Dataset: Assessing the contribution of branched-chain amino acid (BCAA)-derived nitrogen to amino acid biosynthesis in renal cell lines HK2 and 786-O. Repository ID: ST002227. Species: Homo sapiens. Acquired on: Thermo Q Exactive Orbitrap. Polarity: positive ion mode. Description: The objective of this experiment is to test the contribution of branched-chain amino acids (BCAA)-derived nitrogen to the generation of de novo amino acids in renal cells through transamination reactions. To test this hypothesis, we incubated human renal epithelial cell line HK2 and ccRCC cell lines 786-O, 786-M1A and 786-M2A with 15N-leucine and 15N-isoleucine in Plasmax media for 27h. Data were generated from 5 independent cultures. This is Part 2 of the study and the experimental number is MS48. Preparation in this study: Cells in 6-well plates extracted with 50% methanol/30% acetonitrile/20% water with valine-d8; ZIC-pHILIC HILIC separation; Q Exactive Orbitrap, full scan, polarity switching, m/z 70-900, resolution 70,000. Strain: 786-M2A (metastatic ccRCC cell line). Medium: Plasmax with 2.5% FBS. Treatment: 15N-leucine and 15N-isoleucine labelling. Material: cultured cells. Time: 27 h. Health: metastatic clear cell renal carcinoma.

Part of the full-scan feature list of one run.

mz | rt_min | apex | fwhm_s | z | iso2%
601.845 | 17.54 | 7.0e5 | 11 | - | -
742.754 | 17.54 | 6.7e5 | 13 | - | -
302.904 | 17.54 | 3.5e5 | 18 | - | -
559.854 | 17.54 | 3.5e5 | 12 | - | -
316.920 | 17.54 | 3.3e5 | 14 | - | -
656.799 | 17.54 | 2.7e5 | 9 | - | -
352.983 | 17.54 | 2.3e5 | 28 | - | -
603.817 | 17.54 | 2.0e5 | 11 | - | -
296.908 | 17.54 | 1.2e5 | 10 | - | -
359.920 | 17.54 | 1.2e5 | 17 | - | -
616.813 | 17.54 | 1.1e5 | 11 | - | -
312.906 | 17.54 | 1.1e5 | 18 | - | -
171.099 | 17.56 | 6.8e5 | 21 | - | -
381.902 | 17.56 | 6.5e5 | 17 | - | -
612.835 | 17.56 | 5.9e5 | 10 | - | -
382.903 | 17.56 | 3.2e5 | 13 | - | -
234.952 | 17.56 | 3.0e5 | 15 | - | -
408.868 | 17.56 | 2.8e5 | 13 | - | -
248.930 | 17.56 | 2.7e5 | 17 | - | -
550.835 | 17.56 | 2.5e5 | 8 | - | -
168.923 | 17.56 | 2.1e5 | 19 | - | -
724.813 | 17.56 | 2.1e5 | 13 | - | -
620.823 | 17.56 | 1.3e5 | 9 | - | -
185.114 | 17.58 | 1.1e6 | 25 | - | -
128.914 | 17.58 | 8.2e5 | 8 | - | -
128.971 | 17.58 | 6.3e5 | 10 | - | -
342.885 | 17.58 | 6.1e5 | 17 | - | -
736.746 | 17.58 | 2.9e5 | 12 | - | -
693.815 | 17.58 | 2.7e5 | 9 | - | -
682.822 | 17.58 | 2.7e5 | 5 | - | -
464.818 | 17.58 | 2.0e5 | 18 | - | -
235.014 | 17.58 | 1.9e5 | 15 | - | -
609.832 | 17.58 | 1.8e5 | 5 | - | -
631.813 | 17.58 | 1.0e5 | 8 | - | -
128.995 | 17.60 | 4.1e5 | 15 | - | -
714.765 | 17.60 | 4.1e5 | 10 | - | -
651.822 | 17.60 | 2.9e5 | 9 | - | -
735.805 | 17.60 | 1.8e5 | 10 | - | -
358.879 | 17.60 | 1.5e5 | 9 | - | -
714.737 | 17.60 | 1.0e5 | 9 | - | -
